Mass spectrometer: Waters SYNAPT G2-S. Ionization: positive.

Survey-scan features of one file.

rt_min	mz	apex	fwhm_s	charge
0.93	247.129	1.6e3	4	-
0.93	141.102	1.5e3	5	-
0.93	506.186	1.4e3	3	-
0.93	488.175	9.8e2	5	-
0.93	170.013	6.6e2	4	-
0.93	310.100	6.3e2	9	-
0.93	237.123	4.5e2	9	-
0.95	163.061	4.7e3	3	-
0.95	259.075	3.2e3	7	-
0.95	636.084	2.5e3	3	-
0.95	228.085	2.2e3	5	1
0.95	110.060	1.8e3	6	-
0.95	162.077	1.2e3	3	-
0.95	324.119	1.1e3	4	-
0.95	180.065	1.1e3	16	-
0.95	254.150	8.7e2	9	-
0.95	355.061	8.2e2	9	-
0.95	256.079	7.6e2	8	-
0.95	245.125	7.4e2	20	-
0.95	137.107	6.6e2	5	-
0.95	183.076	4.6e2	6	-
0.96	304.103	6.6e3	4	-
0.96	128.071	6.6e3	4	-
0.96	226.119	2.7e3	5	-
0.96	370.172	2.7e3	3	-
0.96	139.050	2.0e3	6	-
0.96	141.018	1.6e3	5	-
0.96	196.097	1.5e3	4	-
0.96	515.209	1.4e3	4	-
0.96	773.342	1.4e3	4	-
0.96	516.223	8.0e2	5	-
0.96	153.102	6.1e2	13	-
0.96	277.086	5.3e2	14	-
0.96	256.119	3.2e2	8	-
0.98	189.076	4.0e3	3	-
0.98	258.109	3.7e3	5	-
0.98	148.076	1.6e3	5	-
0.98	211.108	1.4e3	8	-
0.98	261.054	1.1e3	3	-
0.98	207.113	1.0e3	4	-
0.98	224.054	8.1e2	7	-
0.98	252.089	7.8e2	8	-
0.98	159.065	7.2e2	7	-
0.98	214.066	3.0e2	5	-
1.00	178.089	5.5e3	6	-
1.00	442.097	5.2e3	4	-
1.00	319.966	4.1e3	3	-
1.00	215.139	3.9e3	4	-
1.00	185.092	3.8e3	4	-
1.00	132.102	2.7e3	3	-
1.00	149.071	2.3e3	3	-
1.00	194.081	2.2e3	3	-
1.00	167.082	2.1e3	4	-
1.00	270.095	1.4e3	6	-
1.00	347.156	1.4e3	4	-
1.00	332.077	8.2e2	17	-
1.00	254.101	7.2e2	7	-
1.00	163.123	5.2e2	6	-
1.00	333.122	5.0e2	5	-
1.00	269.161	4.8e2	5	-
1.00	193.098	4.7e2	5	-
1.00	164.037	4.2e2	13	-
1.00	369.042	3.8e2	9	-
1.01	259.165	2.9e3	3	-
1.01	244.155	2.4e3	5	-
1.01	343.065	2.2e3	4	-
1.01	407.115	2.2e3	6	-
1.01	104.071	2.1e3	10	-
1.01	359.038	1.9e3	4	-
1.01	178.098	1.4e3	7	-
1.01	206.103	1.2e3	5	-
1.01	282.133	1.2e3	4	-
1.01	313.053	1.1e3	7	-
1.01	375.026	6.8e2	5	-
1.01	156.113	6.2e2	6	-
1.01	167.031	4.4e2	7	-
1.01	145.105	4.1e2	18	-
1.01	160.097	3.9e2	8	-
1.01	488.198	3.8e2	5	-
1.03	126.091	4.6e3	4	-
1.03	361.208	4.6e3	3	-
1.03	225.124	3.8e3	4	-
1.03	223.144	3.6e3	4	-
1.03	251.064	3.5e3	4	-
1.03	311.124	2.7e3	4	-
1.03	289.115	2.6e3	5	-
1.03	249.123	2.5e3	3	-
1.03	402.143	2.1e3	4	-
1.03	340.063	2.1e3	3	-
1.03	298.093	1.9e3	3	-
1.03	495.098	1.7e3	3	-
1.03	185.042	1.5e3	4	-
1.03	363.063	1.2e3	6	-
1.03	348.052	1.1e3	6	-
1.03	267.682	8.3e2	3	-
1.03	140.034	8.1e2	7	-
1.03	128.107	7.7e2	3	-
1.03	110.096	5.9e2	3	-
1.03	314.067	5.8e2	11	-
1.03	240.099	5.7e2	6	-
